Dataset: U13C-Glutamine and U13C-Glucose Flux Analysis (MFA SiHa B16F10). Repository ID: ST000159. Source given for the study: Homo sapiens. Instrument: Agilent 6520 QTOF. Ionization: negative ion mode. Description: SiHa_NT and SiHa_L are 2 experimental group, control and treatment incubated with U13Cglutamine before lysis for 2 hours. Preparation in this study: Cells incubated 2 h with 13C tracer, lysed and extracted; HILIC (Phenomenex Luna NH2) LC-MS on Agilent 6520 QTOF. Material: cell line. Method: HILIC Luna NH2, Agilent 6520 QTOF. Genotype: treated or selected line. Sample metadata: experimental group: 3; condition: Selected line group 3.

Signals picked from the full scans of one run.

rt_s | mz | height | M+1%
215 | 800.551 | 1.6e4 | -
216 | 761.557 | 1.1e4 | -
216 | 329.250 | 8.1e3 | 27
216 | 328.235 | 5.6e3 | -
217 | 311.289 | 7.6e3 | -
217 | 358.242 | 5.0e3 | 24
218 | 307.263 | 1.7e4 | 25
218 | 493.337 | 5.0e3 | -
218 | 489.317 | 4.8e3 | -
219 | 309.279 | 2.4e4 | 24
219 | 305.248 | 1.5e4 | 24
219 | 295.266 | 5.9e3 | 21
220 | 788.545 | 1.5e4 | 49
220 | 787.550 | 7.8e3 | -
220 | 833.599 | 7.4e3 | 54
220 | 495.356 | 5.0e3 | -
220 | 733.505 | 4.9e3 | -
221 | 283.263 | 2.0e5 | 19
221 | 303.232 | 2.6e4 | 23
222 | 467.331 | 3.5e4 | -
222 | 469.345 | 1.9e4 | 21
222 | 301.218 | 5.9e3 | -
222 | 289.279 | 4.6e3 | -
223 | 281.249 | 3.7e5 | 19
223 | 301.216 | 5.8e3 | -
224 | 373.125 | 8.6e4 | -
224 | 377.235 | 7.6e3 | -
225 | 372.127 | 2.6e4 | -
225 | 279.232 | 2.0e4 | 22
225 | 468.335 | 8.5e3 | -
225 | 859.602 | 8.1e3 | 57
226 | 269.248 | 8.3e3 | -
227 | 559.208 | 6.9e3 | -
228 | 966.000 | 3.4e4 | 28
228 | 955.971 | 2.7e4 | 22
228 | 267.235 | 7.2e3 | -
228 | 351.219 | 5.3e3 | -
229 | 255.233 | 1.9e5 | 18
229 | 187.007 | 1.7e4 | -
229 | 441.315 | 1.4e4 | -
229 | 263.258 | 7.0e3 | 18
229 | 259.244 | 6.5e3 | -
230 | 779.552 | 9.0e3 | -
231 | 261.252 | 7.3e3 | 26
231 | 304.047 | 5.0e3 | -
231 | 369.120 | 5.0e3 | -
232 | 686.475 | 6.6e3 | -
232 | 752.529 | 5.0e3 | -
233 | 747.517 | 1.2e5 | 44
233 | 253.217 | 5.4e4 | 18
233 | 310.148 | 3.1e4 | 17
233 | 755.543 | 6.2e3 | 51
233 | 759.556 | 5.8e3 | 64
234 | 753.537 | 2.2e4 | -
234 | 734.531 | 6.4e3 | -
235 | 750.527 | 1.8e4 | -
235 | 241.216 | 7.0e3 | 21
235 | 439.299 | 5.5e3 | -
236 | 318.173 | 8.4e3 | -
236 | 758.570 | 5.7e3 | -
236 | 187.086 | 5.3e3 | -
236 | 312.163 | 5.0e3 | -
237 | 89.040 | 1.0e4 | -
237 | 699.559 | 6.3e3 | 31
238 | 776.546 | 2.6e4 | -
238 | 374.135 | 1.1e4 | -
238 | 754.540 | 9.3e3 | -
239 | 227.201 | 2.5e4 | 17
239 | 181.071 | 1.8e4 | -
239 | 803.566 | 5.5e3 | -
240 | 698.557 | 1.3e4 | -
241 | 130.087 | 6.9e5 | 7
241 | 316.169 | 3.9e5 | -
241 | 509.287 | 6.8e4 | 27
241 | 149.054 | 1.3e4 | -
243 | 375.140 | 2.2e4 | -
243 | 315.165 | 2.2e4 | -
244 | 283.126 | 1.6e4 | -
244 | 184.072 | 1.1e4 | -
244 | 483.270 | 9.0e3 | -
244 | 381.154 | 7.7e3 | -
244 | 269.214 | 5.3e3 | -
244 | 507.273 | 4.9e3 | 34
245 | 317.172 | 3.0e4 | -
245 | 342.157 | 6.9e3 | 24
245 | 132.092 | 4.7e3 | -
246 | 136.051 | 6.0e3 | -
247 | 802.565 | 1.2e4 | -
248 | 157.036 | 5.2e3 | -
248 | 269.210 | 5.1e3 | -
249 | 185.076 | 1.8e5 | -
249 | 74.025 | 1.1e4 | -
249 | 154.062 | 4.8e3 | -
250 | 118.041 | 3.1e4 | -
250 | 123.048 | 2.9e4 | -
250 | 61.021 | 2.6e4 | -
250 | 105.038 | 1.1e4 | -
250 | 564.229 | 7.6e3 | -
250 | 311.151 | 4.7e3 | -
251 | 883.534 | 3.1e4 | 57
